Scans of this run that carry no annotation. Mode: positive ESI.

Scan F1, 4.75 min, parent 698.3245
229.1535(1.000)
217.0813(0.328)
440.2503(0.186)
212.1013(0.155)
230.1562(0.143)
288.1166(0.136)
534.2185(0.093)
441.2447(0.068)
189.0871(0.066)
289.1243(0.056)
462.2327(0.055)
171.0745(0.054)
245.1154(0.046)
218.0805(0.041)

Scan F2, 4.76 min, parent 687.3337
229.1533(1.000)
440.2490(0.221)
212.1017(0.186)
217.0811(0.183)
534.2180(0.126)
230.1567(0.122)
288.1191(0.100)
167.0815(0.055)
441.2494(0.054)
343.1969(0.043)
647.3027(0.040)
309.1447(0.035)
423.2258(0.031)
184.1061(0.030)

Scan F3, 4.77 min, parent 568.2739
186.1223(1.000)
284.1237(0.646)
397.2068(0.425)
214.1178(0.263)
496.2770(0.179)
169.0970(0.166)
155.0798(0.138)
369.2167(0.126)
298.1396(0.106)
187.1246(0.101)
398.2112(0.094)
141.1020(0.094)
285.1255(0.086)
266.1451(0.080)

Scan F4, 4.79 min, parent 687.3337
229.1534(1.000)
440.2501(0.217)
212.1017(0.202)
217.0811(0.199)
230.1564(0.127)
534.2194(0.115)
288.1178(0.086)
441.2505(0.058)
647.3046(0.053)
343.1965(0.046)
167.0798(0.041)
309.1442(0.038)
185.0913(0.035)
189.0864(0.034)

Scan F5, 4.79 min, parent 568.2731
186.1220(1.000)
284.1242(0.485)
397.2058(0.308)
214.1172(0.203)
369.2100(0.147)
496.2729(0.146)
141.0997(0.115)
169.0966(0.090)
398.2079(0.089)
266.1501(0.085)
155.0798(0.084)
187.1234(0.080)
285.1274(0.078)
155.1167(0.074)

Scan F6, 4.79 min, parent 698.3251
229.1533(1.000)
217.0807(0.288)
440.2498(0.219)
212.1005(0.127)
288.1169(0.116)
230.1568(0.084)
441.2544(0.073)
189.0859(0.072)
534.2197(0.060)
462.2315(0.051)
309.1431(0.044)
171.0772(0.039)
218.0847(0.038)
289.1212(0.037)

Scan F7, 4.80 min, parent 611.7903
186.1226(1.000)
214.1178(0.366)
284.1221(0.361)
397.2119(0.235)
169.0941(0.167)
369.2146(0.124)
496.2743(0.117)
155.0823(0.106)
141.0996(0.094)
320.1566(0.092)
211.1407(0.091)
229.1557(0.091)
185.0315(0.078)
183.1492(0.076)

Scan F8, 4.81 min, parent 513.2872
245.1132(1.000)
455.2664(0.282)
171.1477(0.257)
342.1804(0.219)
217.1325(0.150)
472.2892(0.139)
427.2688(0.128)
120.0786(0.111)
246.1169(0.105)
199.1436(0.098)
456.2663(0.083)
195.1127(0.079)
358.2086(0.075)
227.1029(0.072)

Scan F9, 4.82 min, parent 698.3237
229.1530(1.000)
217.0810(0.368)
440.2504(0.191)
288.1179(0.156)
212.1010(0.138)
230.1552(0.133)
534.2161(0.068)
441.2518(0.063)
462.2338(0.054)
189.0845(0.054)
309.1448(0.046)
185.0907(0.043)
554.7684(0.041)
365.1770(0.037)

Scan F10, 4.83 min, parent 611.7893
186.1226(1.000)
284.1233(0.433)
214.1158(0.315)
397.2102(0.192)
496.2703(0.179)
169.0944(0.163)
187.1258(0.154)
211.1436(0.141)
320.1602(0.132)
398.2101(0.132)
183.1479(0.114)
287.1686(0.110)
229.1565(0.107)
369.2072(0.106)

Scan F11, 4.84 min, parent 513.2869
245.1133(1.000)
342.1797(0.263)
455.2646(0.256)
171.1477(0.190)
217.1319(0.126)
472.2903(0.125)
427.2698(0.122)
246.1169(0.110)
120.0790(0.103)
199.1428(0.090)
195.1114(0.089)
358.2101(0.076)
227.1023(0.069)
456.2705(0.065)

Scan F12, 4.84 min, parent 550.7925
230.1128(1.000)
337.2228(0.313)
365.2155(0.201)
235.1419(0.181)
183.1488(0.133)
213.0860(0.127)
136.0746(0.125)
217.1329(0.119)
252.1326(0.117)
245.1279(0.107)
231.1151(0.104)
155.0802(0.102)
263.1378(0.092)
338.2224(0.064)

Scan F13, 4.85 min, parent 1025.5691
827.4296(1.000)
828.4319(0.513)
781.4608(0.408)
583.3233(0.404)
1025.5662(0.378)
782.4656(0.194)
584.3263(0.125)
455.2633(0.123)
829.4373(0.122)
342.1807(0.094)
653.4025(0.094)
245.1138(0.073)
682.3946(0.065)
373.1691(0.061)

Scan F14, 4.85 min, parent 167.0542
151.0223(1.000)
167.0543(0.439)
133.0110(0.428)
152.0253(0.220)
156.9948(0.129)
149.0431(0.114)
134.0114(0.107)
105.0636(0.078)
153.0235(0.069)
157.9944(0.058)
155.0146(0.055)
141.0235(0.047)
138.9929(0.044)
113.0376(0.042)

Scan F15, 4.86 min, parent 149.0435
115.0026(1.000)
133.0088(0.837)
123.9950(0.306)
95.0619(0.270)

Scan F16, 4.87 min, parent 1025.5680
827.4305(1.000)
828.4341(0.517)
583.3232(0.450)
781.4598(0.390)
1025.5684(0.334)
782.4637(0.178)
584.3290(0.174)
342.1803(0.131)
829.4389(0.123)
455.2654(0.108)
245.1122(0.089)
653.4020(0.078)
373.1718(0.074)
654.4072(0.063)

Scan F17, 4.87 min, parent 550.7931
230.1131(1.000)
337.2224(0.360)
365.2160(0.255)
183.1483(0.183)
235.1437(0.181)
136.0731(0.175)
252.1330(0.171)
213.0877(0.157)
231.1158(0.151)
155.0800(0.147)
245.1278(0.121)
217.1351(0.115)
263.1375(0.100)
399.2069(0.077)

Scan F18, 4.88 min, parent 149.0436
133.0129(1.000)
105.0685(0.456)
114.9992(0.295)
102.0345(0.292)
104.9801(0.260)
110.0355(0.260)
120.9789(0.253)

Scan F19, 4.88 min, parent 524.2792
245.1122(1.000)
171.1467(0.656)
199.1426(0.438)
425.2058(0.226)
425.7151(0.190)
217.1349(0.157)
522.2709(0.152)
181.1012(0.139)
229.1496(0.134)
298.1138(0.133)
230.1184(0.131)
508.2483(0.121)
472.2846(0.121)
455.2638(0.116)

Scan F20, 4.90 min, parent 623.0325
540.0046(1.000)
623.0314(0.993)
558.0181(0.405)
477.9877(0.396)
393.9692(0.217)
455.9860(0.212)
475.9942(0.208)
413.9735(0.140)
541.0106(0.140)
415.9716(0.140)
331.9539(0.131)
457.9858(0.094)
351.9593(0.087)
289.9437(0.084)

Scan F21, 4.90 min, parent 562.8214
344.1837(1.000)
227.1020(0.923)
199.1063(0.780)
455.2628(0.742)
171.1474(0.602)
229.1179(0.548)
342.1831(0.488)
199.1428(0.394)
245.1184(0.277)
472.2962(0.266)
326.1707(0.249)
358.2088(0.233)
229.1548(0.232)
228.1077(0.227)

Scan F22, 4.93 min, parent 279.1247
141.0899(1.000)
99.0415(0.421)
96.9942(0.137)
95.0844(0.097)
142.0908(0.070)
135.1152(0.061)
123.0757(0.060)
211.1591(0.060)
114.0858(0.054)
258.9755(0.054)
277.1415(0.054)
169.1233(0.052)
136.1107(0.048)
261.1555(0.047)

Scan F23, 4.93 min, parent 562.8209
344.1803(1.000)
455.2612(0.837)
227.1018(0.786)
199.1063(0.734)
171.1481(0.542)
342.1814(0.449)
245.1240(0.406)
229.1177(0.305)
199.1418(0.288)
427.2699(0.250)
472.2920(0.208)
118.0847(0.200)
555.3314(0.195)
456.2647(0.193)

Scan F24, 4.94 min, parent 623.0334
623.0315(1.000)
540.0059(0.867)
477.9877(0.442)
558.0171(0.284)
475.9931(0.231)
393.9694(0.177)
455.9876(0.157)
415.9711(0.149)
413.9779(0.137)
541.0073(0.114)
331.9513(0.082)
351.9561(0.080)
373.9656(0.061)
269.9338(0.056)

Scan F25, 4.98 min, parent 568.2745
186.1225(1.000)
284.1236(0.513)
397.2071(0.365)
214.1179(0.248)
369.2126(0.176)
169.0960(0.164)
496.2772(0.152)
266.1490(0.113)
187.1248(0.105)
141.1010(0.103)
200.1388(0.083)
285.1268(0.075)
155.0800(0.074)
155.1178(0.072)

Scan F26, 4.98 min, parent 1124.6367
926.4955(1.000)
927.5025(0.727)
781.4609(0.665)
1124.6423(0.609)
583.3228(0.435)
782.4622(0.307)
928.5059(0.224)
584.3344(0.182)
472.2410(0.158)
344.1800(0.156)
455.2688(0.144)
454.2269(0.128)
653.4042(0.125)
244.1294(0.096)

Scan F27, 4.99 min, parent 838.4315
284.1229(1.000)
397.2095(0.559)
496.2752(0.301)
642.3480(0.276)
369.2155(0.252)
643.3451(0.233)
625.3213(0.227)
398.2105(0.209)
155.0801(0.162)
245.1116(0.158)
229.1532(0.147)
256.1284(0.143)
197.1246(0.129)
285.1328(0.127)

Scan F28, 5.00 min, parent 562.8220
344.1808(1.000)
227.1022(0.934)
455.2643(0.710)
199.1070(0.629)
171.1474(0.594)
342.1813(0.453)
229.1178(0.379)
245.1264(0.318)
472.2905(0.309)
199.1432(0.296)
326.1700(0.219)
456.2677(0.193)
358.2109(0.185)
486.2704(0.178)

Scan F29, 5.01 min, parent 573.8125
171.1481(1.000)
344.1829(0.724)
199.1433(0.678)
474.7422(0.677)
227.1022(0.626)
199.1063(0.351)
245.1259(0.329)
229.1185(0.318)
475.2465(0.312)
426.2163(0.291)
455.2600(0.290)
472.2883(0.279)
186.1231(0.232)
342.1781(0.219)

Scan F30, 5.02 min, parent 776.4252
245.1122(1.000)
725.4249(0.171)
583.3202(0.167)
331.1610(0.136)
230.1111(0.124)
246.1166(0.103)
707.4048(0.100)
244.1284(0.099)
584.3329(0.088)
726.4220(0.084)
626.3430(0.071)
215.1415(0.066)
395.2597(0.059)
296.1941(0.056)

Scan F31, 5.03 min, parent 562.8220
227.1020(1.000)
344.1807(0.994)
455.2644(0.792)
199.1068(0.756)
171.1483(0.754)
342.1804(0.599)
199.1428(0.396)
245.1263(0.385)
472.2892(0.368)
229.1175(0.368)
427.2696(0.295)
217.1323(0.275)
555.3277(0.240)
456.2677(0.231)

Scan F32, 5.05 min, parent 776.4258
245.1124(1.000)
725.4187(0.202)
583.3226(0.193)
230.1135(0.137)
707.4119(0.098)
246.1155(0.089)
584.3270(0.086)
626.3461(0.085)
726.4238(0.079)
331.1614(0.076)
455.2648(0.072)
395.2624(0.066)
296.1945(0.065)
708.4024(0.049)

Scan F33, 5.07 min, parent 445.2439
229.1536(1.000)
136.0743(0.914)
217.1316(0.513)
245.1253(0.380)
383.2282(0.365)
235.1431(0.329)
155.0814(0.267)
286.1769(0.205)
263.1359(0.193)
399.2029(0.157)
384.2242(0.118)
230.1558(0.116)
137.0772(0.105)
236.1481(0.104)

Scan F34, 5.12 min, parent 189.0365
169.0331(1.000)
167.0535(0.148)
170.0339(0.129)
133.0129(0.101)
151.0218(0.090)
149.0425(0.054)
162.0527(0.026)
187.0455(0.023)

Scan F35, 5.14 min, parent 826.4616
344.1816(1.000)
725.4215(0.420)
583.3207(0.348)
227.1008(0.296)
331.1586(0.208)
726.4220(0.183)
296.1971(0.150)
584.3219(0.150)
707.4135(0.149)
274.0892(0.146)
345.1868(0.128)
708.4062(0.122)
626.3508(0.117)
230.1125(0.113)

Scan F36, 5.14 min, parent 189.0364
169.0338(1.000)
167.0548(0.278)
151.0228(0.171)
170.0325(0.169)
133.0122(0.062)
149.0417(0.052)
168.0462(0.024)
156.9986(0.023)
187.0470(0.022)
152.0224(0.020)

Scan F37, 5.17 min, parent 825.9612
344.1794(1.000)
725.4223(0.548)
227.1010(0.290)
583.3230(0.275)
726.4165(0.201)
331.1565(0.198)
345.1846(0.195)
230.1138(0.193)
626.3495(0.170)
707.4102(0.164)
708.4101(0.119)
608.3376(0.118)
199.1077(0.113)
395.2659(0.108)

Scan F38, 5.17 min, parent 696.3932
244.1288(1.000)
245.1126(0.743)
200.1387(0.294)
440.2503(0.230)
583.3226(0.210)
451.2914(0.202)
255.1699(0.187)
352.2201(0.162)
228.1357(0.107)
342.1812(0.101)
227.1733(0.095)
246.1163(0.081)
197.1254(0.073)
353.2253(0.068)

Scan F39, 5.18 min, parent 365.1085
174.9707(1.000)
175.9697(0.268)
192.9798(0.221)
229.0504(0.155)
363.1747(0.124)
224.9879(0.119)
253.0187(0.093)
277.0575(0.091)
199.0075(0.080)
250.9990(0.072)
225.1132(0.068)
223.0427(0.060)
180.9975(0.058)
325.0524(0.054)

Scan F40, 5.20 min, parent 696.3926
245.1109(1.000)
244.1296(0.597)
200.1387(0.456)
583.3235(0.358)
342.1819(0.290)
246.1152(0.238)
455.2631(0.183)
229.1544(0.179)
352.2252(0.109)
584.3336(0.105)
440.2454(0.104)
187.1041(0.089)
228.1341(0.089)
214.1159(0.083)

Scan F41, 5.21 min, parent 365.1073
174.9716(1.000)
229.0483(0.236)
224.9844(0.185)
192.9838(0.168)
253.0214(0.159)
176.9693(0.139)
223.0441(0.108)
97.0610(0.098)
277.0548(0.090)
180.9978(0.088)
299.0262(0.086)
250.9985(0.080)
199.0074(0.079)
363.1814(0.077)

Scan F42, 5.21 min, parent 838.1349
245.1121(1.000)
583.3270(0.181)
230.1136(0.166)
653.3632(0.150)
246.1156(0.114)
274.0913(0.109)
638.3487(0.096)
827.4351(0.092)
654.3703(0.084)
186.1279(0.072)
584.3250(0.069)
453.2452(0.067)
227.1022(0.060)
342.1787(0.056)

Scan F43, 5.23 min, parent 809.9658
360.1900(1.000)
361.1924(0.191)
263.1366(0.184)
274.0898(0.108)
213.1229(0.098)
244.1315(0.055)
200.1386(0.051)
229.1555(0.050)
245.1144(0.041)
459.2506(0.037)
204.0860(0.035)
228.1355(0.030)
638.3502(0.029)
129.1023(0.027)

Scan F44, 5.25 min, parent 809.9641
360.1905(1.000)
361.1933(0.210)
263.1413(0.141)
213.1224(0.101)
274.0908(0.069)
245.1190(0.050)
229.1527(0.045)
244.1293(0.044)
200.1361(0.041)
195.1161(0.036)
362.1914(0.035)
638.3563(0.034)
527.2803(0.032)
292.1002(0.030)

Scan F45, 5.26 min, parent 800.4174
344.1786(1.000)
245.1188(0.364)
588.3028(0.232)
213.1229(0.222)
227.1012(0.179)
310.1740(0.157)
345.1788(0.146)
129.0991(0.134)
230.1095(0.118)
229.1512(0.116)
195.1127(0.115)
226.1437(0.100)
659.3307(0.100)
183.1478(0.099)

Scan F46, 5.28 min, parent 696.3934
245.1119(1.000)
200.1381(0.423)
583.3223(0.262)
228.1336(0.136)
342.1794(0.133)
455.2614(0.123)
246.1141(0.114)
584.3282(0.097)
638.3506(0.065)
472.2902(0.059)
639.3486(0.047)
620.3354(0.046)
555.3237(0.045)
201.1409(0.045)

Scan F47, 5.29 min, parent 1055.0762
245.1127(1.000)
583.3214(0.307)
827.4353(0.262)
828.4310(0.132)
274.0939(0.111)
246.1121(0.104)
373.1733(0.078)
941.0090(0.074)
653.3696(0.065)
1055.0894(0.060)
230.1076(0.060)
829.4432(0.060)
366.1330(0.060)
849.4184(0.059)

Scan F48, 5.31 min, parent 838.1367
245.1126(1.000)
583.3248(0.287)
653.3594(0.143)
827.4301(0.105)
246.1156(0.099)
453.2442(0.092)
584.3291(0.083)
455.2603(0.078)
340.1587(0.061)
654.3622(0.058)
638.3510(0.055)
635.3474(0.053)
828.4324(0.052)
230.1111(0.050)

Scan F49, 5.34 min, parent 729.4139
344.1809(1.000)
200.1368(0.694)
583.3235(0.513)
229.1535(0.490)
227.0997(0.323)
199.1082(0.302)
228.1362(0.302)
230.1115(0.272)
345.1822(0.202)
584.3221(0.189)
455.2658(0.186)
385.1282(0.186)
326.1776(0.153)
245.1234(0.144)

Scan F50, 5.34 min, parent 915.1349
245.1134(1.000)
274.0925(0.622)
204.0858(0.356)
583.3245(0.275)
292.0997(0.246)
186.0745(0.204)
827.4232(0.186)
229.1552(0.124)
230.1123(0.117)
205.0909(0.109)
584.3296(0.106)
657.2305(0.103)
495.1850(0.098)
344.1794(0.093)

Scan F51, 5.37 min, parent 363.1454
179.1074(1.000)
197.1148(0.965)
225.1133(0.697)
151.1114(0.525)
207.1006(0.470)
229.0473(0.178)
180.1085(0.133)
96.9948(0.125)
121.0985(0.121)
107.0820(0.083)
198.1187(0.083)
208.1016(0.083)
221.1175(0.067)
132.1060(0.066)

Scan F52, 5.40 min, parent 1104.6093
344.1807(1.000)
926.4960(0.295)
345.1869(0.197)
927.4991(0.186)
204.0849(0.140)
583.3256(0.134)
292.1019(0.134)
274.0879(0.133)
1104.6234(0.106)
245.1086(0.100)
472.2478(0.088)
366.1400(0.083)
244.1330(0.082)
585.3283(0.082)

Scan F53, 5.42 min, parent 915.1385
245.1127(1.000)
274.0907(0.474)
204.0854(0.233)
583.3218(0.220)
292.1025(0.190)
275.0957(0.108)
246.1167(0.107)
366.1401(0.096)
186.0760(0.095)
495.1826(0.079)
828.4410(0.074)
229.1547(0.068)
827.4210(0.066)
584.3322(0.065)

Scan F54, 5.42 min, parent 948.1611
344.1833(1.000)
274.0914(0.895)
204.0841(0.469)
583.3231(0.355)
292.1025(0.354)
213.1239(0.281)
227.0989(0.254)
366.1356(0.209)
186.0732(0.204)
345.1836(0.191)
927.5036(0.180)
245.1158(0.163)
275.0928(0.153)
926.4980(0.146)

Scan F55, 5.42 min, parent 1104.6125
344.1807(1.000)
204.0846(0.250)
345.1828(0.241)
274.0923(0.221)
926.5138(0.219)
292.1004(0.129)
472.2333(0.118)
927.5104(0.117)
186.1221(0.111)
657.2441(0.103)
227.0999(0.101)
214.1170(0.098)
495.1778(0.084)
314.1728(0.078)

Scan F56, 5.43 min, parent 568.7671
186.1226(1.000)
284.1231(0.560)
201.1228(0.449)
312.1546(0.339)
397.2067(0.328)
214.1230(0.215)
120.0796(0.193)
429.2268(0.166)
496.2539(0.150)
215.1384(0.137)
155.0772(0.130)
173.1287(0.124)
244.1286(0.124)
230.1119(0.123)

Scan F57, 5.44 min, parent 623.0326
623.0339(1.000)
540.0060(0.954)
477.9901(0.414)
558.0173(0.352)
455.9871(0.258)
393.9702(0.222)
475.9911(0.219)
415.9704(0.175)
413.9755(0.168)
541.0089(0.135)
331.9525(0.094)
351.9592(0.077)
353.9548(0.071)
290.9283(0.067)

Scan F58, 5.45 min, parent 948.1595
274.0904(1.000)
344.1815(0.846)
292.1015(0.368)
204.0874(0.367)
213.1233(0.265)
583.3225(0.259)
230.1128(0.210)
186.0770(0.193)
345.1868(0.174)
926.5008(0.134)
245.1169(0.132)
366.1377(0.130)
167.0339(0.122)
275.0961(0.119)

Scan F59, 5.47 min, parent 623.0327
623.0324(1.000)
540.0064(0.972)
477.9902(0.417)
558.0167(0.361)
475.9939(0.258)
393.9704(0.248)
455.9890(0.204)
415.9699(0.173)
541.0107(0.150)
413.9757(0.148)
331.9538(0.131)
351.9589(0.110)
457.9833(0.072)
289.9435(0.071)

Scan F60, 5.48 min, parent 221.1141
207.0307(1.000)
209.0103(0.554)
190.9992(0.549)
121.0926(0.156)
159.1153(0.136)
167.0055(0.134)
120.0826(0.132)
210.0143(0.130)
137.0417(0.129)
181.0061(0.127)
95.0856(0.123)

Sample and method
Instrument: maXis
Study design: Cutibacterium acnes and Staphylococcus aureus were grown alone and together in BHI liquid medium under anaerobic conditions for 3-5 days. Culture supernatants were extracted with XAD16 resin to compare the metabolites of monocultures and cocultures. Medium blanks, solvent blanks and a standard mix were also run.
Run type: blank
Method: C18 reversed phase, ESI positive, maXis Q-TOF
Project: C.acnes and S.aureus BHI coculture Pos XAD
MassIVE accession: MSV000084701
